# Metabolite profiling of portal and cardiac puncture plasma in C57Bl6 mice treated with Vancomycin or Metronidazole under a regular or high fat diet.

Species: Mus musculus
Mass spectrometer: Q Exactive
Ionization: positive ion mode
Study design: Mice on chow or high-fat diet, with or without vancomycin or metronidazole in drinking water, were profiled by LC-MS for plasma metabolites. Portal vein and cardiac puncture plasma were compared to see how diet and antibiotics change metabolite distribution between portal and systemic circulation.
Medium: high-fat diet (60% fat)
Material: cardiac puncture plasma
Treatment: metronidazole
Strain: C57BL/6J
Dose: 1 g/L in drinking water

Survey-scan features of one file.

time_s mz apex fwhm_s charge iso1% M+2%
105 375.198 1.6e6 3 1 20 -
105 406.277 1.3e6 2 1 30 -
105 371.240 1.1e6 3 1 24 -
105 156.137 1.0e6 3 - - -
105 346.220 8.6e5 4 1 21 -
105 389.250 8.4e5 3 - - -
105 178.085 6.6e5 3 - - -
105 622.608 6.5e5 3 1 56 -
105 265.102 4.2e5 3 - - -
105 315.131 3.9e5 6 - - -
105 174.148 3.8e5 3 - - -
105 371.276 3.7e5 3 - - -
105 357.188 3.2e5 3 - - -
105 255.194 3.2e5 5 - - -
105 286.291 3.1e5 4 - - -
105 217.142 2.7e5 3 - - -
105 659.265 2.4e5 2 - - -
105 421.295 2.4e5 2 - - -
105 157.121 2.2e5 7 - - -
105 398.191 2.2e5 3 - - -
105 288.215 2.1e5 7 - - -
105 334.256 2.0e5 3 - - -
105 594.577 2.0e5 2 - - -
105 376.229 1.7e5 3 - - -
106 378.209 1.6e6 3 1 19 -
106 432.189 1.1e6 3 1 33 -
106 274.082 4.9e5 3 - - -
106 327.214 4.0e5 6 - - -
106 462.274 3.8e5 2 - - -
106 139.111 3.4e5 4 - - -
106 401.338 2.9e5 2 - - -
106 508.204 2.6e5 4 - - -
106 242.173 2.4e5 4 - - -
106 560.229 1.7e5 4 - - -
106 447.256 1.7e6 2 1 17 -
106 361.183 1.1e6 3 1 20 -
106 483.253 1.1e6 4 - - -
106 332.204 6.3e5 4 - - -
106 375.235 5.8e5 4 - - -
106 273.204 4.9e5 4 - - -
106 631.235 4.6e5 4 1 45 -
106 267.194 3.8e5 5 - - -
106 279.111 3.5e5 4 - - -
106 383.165 2.5e5 2 - - -
106 249.147 2.3e5 4 - - -
106 293.172 2.2e5 5 - - -
106 309.203 2.0e5 4 - - -
106 241.178 1.7e6 5 1 15 -
106 417.281 1.0e6 5 1 19 -
106 392.261 6.9e5 2 1 22 -
106 329.147 6.8e5 5 - - -
106 228.158 6.6e5 3 - - -
106 350.214 6.5e5 3 - - -
106 357.224 6.2e5 4 - - -
106 311.181 6.0e5 4 - - -
106 357.261 5.0e5 3 - - -
106 325.197 4.9e5 3 - - -
106 306.225 3.2e5 3 - - -
106 666.633 3.2e5 2 - - -
106 295.188 2.9e5 5 - - -
106 333.188 2.8e5 2 - - -
106 272.184 2.8e5 3 - - -
106 123.116 2.1e5 5 - - -
106 263.162 2.0e5 1 - - -
106 146.979 1.9e5 4 - - -
106 152.106 1.9e5 4 - - -
106 566.547 1.8e5 3 - - -
106 469.237 1.1e6 4 1 30 -
106 115.075 5.6e5 3 - - -
106 318.188 4.7e5 4 - - -
106 297.203 3.7e5 4 - - -
106 203.127 3.5e5 3 - - -
106 210.147 2.7e5 3 - - -
106 268.152 2.3e5 2 - - -
106 341.229 2.0e5 4 - - -
107 390.208 1.3e6 3 1 20 -
107 320.240 8.8e5 4 - - -
107 364.194 6.2e5 3 - - -
107 283.188 5.2e5 5 - - -
107 364.230 4.1e5 5 - - -
107 221.116 4.1e5 3 - - -
107 375.271 3.6e5 2 - - -
107 301.162 3.1e5 3 - - -
107 302.194 2.2e5 7 - - -
107 316.209 2.0e5 2 - - -
107 230.173 1.9e5 2 - - -
107 415.229 2.1e6 4 1 19 -
107 97.101 5.9e5 4 - - -
107 378.245 5.4e5 3 - - -
107 258.169 5.1e5 6 - - -
107 304.173 5.0e5 7 - - -
107 274.199 4.7e5 8 - - -
107 143.106 4.2e5 3 - - -
107 423.211 3.3e5 2 - - -
107 83.084 3.2e5 2 - - -
107 276.171 2.4e5 2 - - -
107 336.199 2.1e5 2 - - -
107 344.212 1.9e5 3 - - -
107 455.222 9.6e5 3 1 20 -
107 276.215 9.1e5 4 - - -
107 376.193 7.5e5 3 1 13 -
107 641.255 6.6e5 5 1 43 -
107 409.180 3.8e5 2 - - -
107 520.505 3.2e5 3 - - -
107 444.305 2.5e5 2 - - -
107 333.152 2.0e5 2 - - -
107 473.271 1.7e5 2 - - -
107 436.251 2.4e6 4 1 26 -
107 387.199 1.4e6 5 - - -
107 538.516 8.5e5 3 1 44 -
107 419.225 6.7e5 3 1 29 -
107 347.167 5.7e5 2 - - -
107 313.139 5.0e5 3 - - -
107 260.183 4.9e5 3 - - -
107 350.178 3.6e5 2 - - -
107 274.163 3.2e5 10 - - -
107 395.164 2.5e5 2 - - -
107 160.028 2.1e5 5 - - -
107 347.157 2.0e5 2 - - -
107 307.188 1.9e5 4 - - -
107 442.210 1.7e5 3 - - -
108 239.162 2.4e6 4 1 16 -
108 401.214 2.4e6 4 1 24 -
108 254.137 4.5e5 5 - - -
108 406.313 3.8e5 3 - - -
108 207.137 3.5e5 6 - - -
108 423.196 3.5e5 5 - - -
108 132.044 3.4e5 4 - - -
108 383.202 3.0e5 2 - - -
108 83.060 2.8e5 8 - - -
108 347.203 2.5e5 4 - - -
108 640.618 2.3e5 1 - - -
108 365.191 1.9e5 4 - - -
108 239.126 8.4e5 9 - - -
108 237.110 3.6e5 4 - - -
108 322.183 3.1e5 2 - - -
108 389.168 2.7e5 3 - - -
108 524.501 2.0e5 1 - - -
108 284.183 1.9e5 2 - - -
108 329.229 2.8e6 3 1 20 -
108 422.235 1.7e6 4 1 21 -
108 383.237 1.4e6 3 1 23 -
108 269.126 1.2e6 5 1 22 -
108 223.131 1.0e6 10 - - -
108 441.206 8.7e5 3 - - -
108 329.193 7.6e5 5 1 28 -
108 225.147 7.2e5 7 - - -
108 421.229 5.6e5 2 - - -
108 375.152 5.3e5 3 - - -
108 131.533 5.1e5 6 - - -
108 109.100 4.9e5 7 - - -
108 453.164 4.9e5 3 - - -
108 405.209 4.1e5 4 - - -
108 146.059 3.7e5 3 - - -
108 218.116 3.6e5 5 - - -
108 133.064 3.3e5 8 - - -
108 381.214 3.0e5 4 - - -
108 711.364 2.5e5 3 - - -
108 357.141 2.0e5 2 - - -
108 309.166 2.0e5 2 - - -
109 135.080 2.9e6 5 1 9 -
109 460.266 2.8e6 4 - - -
109 125.095 2.3e6 2 - - -
109 278.194 1.1e6 3 - - -
109 397.198 9.3e5 3 - - -
109 107.085 4.9e5 5 - - -
109 388.202 4.0e5 4 - - -
109 370.105 3.4e5 2 - - -
109 132.530 2.5e5 7 - - -
109 83.616 2.3e5 2 - - -
109 256.225 2.1e5 1 - - -
109 103.800 1.9e5 2 - - -
109 437.190 2.3e6 3 1 26 -
109 283.149 1.3e6 3 - - -
109 427.191 5.4e5 3 - - -
109 175.095 4.3e5 3 - - -
109 369.222 2.7e5 2 - - -
109 83.085 2.7e5 2 - - -
109 370.292 2.4e5 3 - - -
109 112.017 2.0e5 2 - - -
109 640.117 1.8e5 3 - - -
109 83.085 3.0e5 2 - - -
109 233.130 2.7e5 2 - - -
109 273.223 1.7e5 3 - - -
109 245.173 1.4e6 3 1 16 -
109 198.184 1.3e6 5 - - -
109 347.240 1.1e6 3 1 24 -
109 285.092 1.0e6 3 1 21 -
109 209.152 9.2e5 4 - - -
109 295.115 8.4e5 4 - - -
109 260.184 5.7e5 4 - - -
109 275.256 3.9e5 3 - - -
109 254.210 3.0e5 5 - - -
109 371.180 2.8e5 3 - - -
109 398.201 2.6e5 2 - - -
109 292.282 2.0e5 3 - - -
109 111.080 1.9e5 4 - - -
110 461.271 2.2e6 4 1 26 -
110 157.085 1.0e6 5 - - -
110 227.163 7.5e5 5 - - -
110 209.176 5.0e5 3 - - -
110 193.121 4.0e5 5 - - -
110 211.168 4.0e5 4 - - -
110 611.245 3.8e5 4 - - -
110 262.199 2.9e5 3 - - -
110 285.121 2.4e5 5 - - -
110 254.145 1.9e5 2 - - -
110 86.096 1.8e5 2 - - -
110 181.158 1.7e5 2 - - -
110 175.147 1.7e5 1 - - -
110 199.192 1.7e5 2 - - -
110 387.189 2.3e6 3 1 29 -
110 378.282 1.9e6 3 1 16 -
110 208.168 1.1e6 3 1 16 -
110 373.183 1.1e6 3 1 22 -
110 408.220 9.2e5 4 1 23 -
110 218.137 7.7e5 10 - - -
110 286.163 7.3e5 4 - - -
110 288.179 6.6e5 6 - - -
110 267.157 6.0e5 11 - - -
110 270.137 5.6e5 3 - - -
110 191.142 5.4e5 3 - - -
110 111.019 5.0e5 4 - - -
110 173.131 3.8e5 3 - - -
110 78.802 3.5e5 1 - - -
110 279.193 3.0e5 2 - - -
110 163.147 2.8e5 2 - - -
110 192.150 2.3e5 2 - - -
110 284.153 2.2e5 2 - - -
110 90.014 2.0e5 2 - - -
110 73.544 1.9e5 3 - - -
110 313.198 1.2e6 5 1 23 62
110 211.132 9.9e5 7 1 17 -
110 256.153 6.4e5 8 - - -
110 394.222 4.7e5 2 - - -
110 237.183 3.7e5 4 - - -
110 144.981 2.9e5 10 - - -
110 193.158 2.5e5 1 - - -
110 413.175 2.3e5 3 - - -
110 331.209 5.4e5 3 - - -
110 143.069 3.6e5 3 - - -
110 404.215 2.9e5 2 - - -
110 425.250 2.9e5 3 - - -
110 272.220 2.3e5 3 - - -
110 223.095 2.0e5 5 - - -
110 258.132 1.7e5 3 - - -
111 248.184 5.3e5 4 - - -
111 235.131 4.1e5 6 - - -
111 270.168 4.0e5 6 - - -
111 445.240 3.1e5 2 - - -
111 299.136 2.9e5 6 - - -
111 202.142 2.6e5 3 - - -
111 480.277 2.3e5 2 - - -
111 240.121 2.0e5 6 - - -
111 342.074 1.8e5 2 - - -
111 231.157 1.6e6 3 1 15 -
111 295.149 1.4e6 3 - - -
111 242.137 9.5e5 5 - - -
111 231.147 3.6e5 3 - - -
111 665.239 3.5e5 2 - - -
111 273.152 3.4e5 2 - - -
111 249.157 3.3e5 2 - - -
111 243.058 2.3e5 2 - - -
111 329.110 2.3e5 4 - - -
111 282.167 2.1e5 3 - - -
111 277.141 1.7e5 2 - - -
111 359.167 5.1e5 4 - - -
111 361.219 4.5e5 4 - - -
111 168.122 2.4e5 3 - - -
111 189.130 2.0e5 2 - - -
111 73.264 1.7e5 2 - - -
111 197.116 1.2e6 4 1 15 -
111 478.194 1.2e6 5 1 28 -
111 299.183 8.2e5 8 1 22 -
111 364.266 4.1e5 3 - - -
111 286.983 4.0e5 3 - - -
111 147.064 3.6e5 2 - - -
111 317.193 3.6e5 4 - - -
111 240.085 3.1e5 2 - - -
111 392.370 2.6e5 2 - - -
111 361.328 2.1e5 2 - - -
111 212.148 2.1e5 4 - - -
112 341.191 1.2e6 4 - - -
112 255.119 8.4e5 3 - - -
112 394.204 5.8e5 3 - - -
112 431.312 5.8e5 3 1 29 -
112 133.100 3.0e5 3 - - -
112 416.233 1.9e5 2 - - -
112 565.562 1.9e5 2 - - -
112 282.277 1.8e5 2 - - -
112 492.209 1.8e5 3 - - -
112 447.292 1.7e5 2 - - -
112 460.213 2.6e6 3 1 29 -
112 336.235 1.5e6 3 1 15 -
112 188.127 1.5e6 3 - - -
112 192.137 1.1e6 3 - - -
112 378.354 4.5e5 3 - - -
112 181.085 4.4e5 5 - - -
112 345.151 4.0e5 2 - - -
112 151.111 3.6e5 3 - - -
112 223.975 2.8e5 3 - - -
112 356.130 2.4e5 2 - - -
112 494.188 2.3e5 3 - - -
112 154.093 1.8e5 2 - - -
112 374.140 2.2e6 2 1 16 -
112 304.209 1.4e6 3 - - -
112 310.059 1.2e6 3 - - -
112 244.153 1.1e6 6 - - -
112 250.163 8.2e5 2 - - -
112 179.106 5.6e5 5 - - -
112 380.188 5.2e5 2 - - -
112 111.043 4.9e5 2 - - -
112 129.054 4.6e5 3 - - -
112 205.121 3.5e5 3 - - -
112 214.106 3.5e5 5 - - -
112 109.064 2.7e5 7 - - -
112 501.985 2.5e5 2 - - -
112 101.059 2.5e5 3 - - -
112 176.070 2.3e5 2 - - -
113 199.132 1.1e6 4 1 8 -
113 325.115 1.1e6 5 - - -
113 347.313 5.3e5 3 - - -
113 237.991 5.1e5 3 - - -
113 251.126 3.9e5 6 - - -
113 364.339 1.6e6 2 1 18 -
113 190.106 1.1e6 3 - - -
113 350.323 1.0e6 3 1 18 -
113 191.163 7.1e5 3 - - -
113 211.095 5.0e5 5 - - -
113 333.297 4.4e5 3 - - -
113 163.074 4.2e5 3 - - -
113 323.083 3.5e5 2 - - -
113 157.121 3.3e5 3 - - -
113 265.998 2.5e5 3 - - -
113 657.250 2.2e5 2 - - -
113 141.054 2.0e6 4 - - -
113 155.106 1.3e6 7 - - -
113 282.028 6.2e5 3 - - -
113 165.090 5.6e5 3 - - -
113 354.334 5.3e5 3 - - -
113 237.110 4.4e5 3 - - -
113 71.794 3.8e5 2 - - -
113 633.250 2.4e5 3 - - -
113 366.173 2.2e5 2 - - -
113 457.180 1.8e5 2 - - -
113 402.217 1.7e5 2 - - -
113 352.318 1.6e6 3 1 25 -
113 137.095 9.9e5 4 - - -
113 220.059 9.6e5 2 - - -
113 149.059 7.5e5 3 - - -
113 249.204 7.4e5 2 - - -
113 256.116 7.2e5 4 - - -
113 347.203 4.1e5 3 - - -
113 501.302 2.9e5 1 - - -
113 217.142 2.5e5 3 - - -
113 196.125 2.2e5 3 - - -
113 93.069 2.2e5 5 - - -
113 272.184 1.9e5 3 - - -
113 359.157 1.8e5 2 - - -
113 272.147 1.7e5 7 - - -
114 361.173 2.3e6 3 1 23 -
114 158.153 2.0e6 2 1 11 -
114 285.167 1.9e6 3 1 16 48
114 225.111 1.5e6 5 1 17 -
114 113.059 1.4e6 4 - - -
114 267.118 9.3e5 3 - - -
114 219.121 8.0e5 4 - - -
114 358.146 5.9e5 3 - - -
114 243.194 5.4e5 4 - - -
114 121.064 5.3e5 4 - - -
114 261.204 5.0e5 3 - - -
114 251.162 4.8e5 5 - - -
114 295.012 4.3e5 2 - - -
114 333.188 4.3e5 3 - - -
114 226.106 3.8e5 2 - - -
114 180.068 3.2e5 2 - - -
114 376.209 3.0e5 2 - - -
114 118.085 2.8e5 2 - - -
114 388.249 2.8e5 2 - - -
114 207.100 2.8e5 1 - - -
114 441.245 2.7e5 4 - - -
114 431.224 2.2e5 5 - - -
114 427.229 2.0e5 2 - - -
114 399.198 2.0e5 2 - - -
114 319.282 1.5e6 2 1 26 -
114 183.101 1.2e6 7 - - -
114 100.075 9.0e5 2 - - -
114 224.090 5.6e5 3 - - -
114 258.205 4.6e5 4 - - -
114 440.309 4.2e5 2 - - -
114 71.085 4.2e5 2 - - -
114 301.162 4.1e5 5 - - -
114 631.271 3.8e5 2 - - -
114 371.120 3.5e5 2 - - -
114 431.203 2.9e5 2 - - -
114 413.214 2.7e5 2 - - -
114 170.116 2.5e5 2 - - -
114 95.049 2.5e5 3 - - -
114 345.224 2.2e5 2 - - -
114 433.276 2.0e5 2 - - -
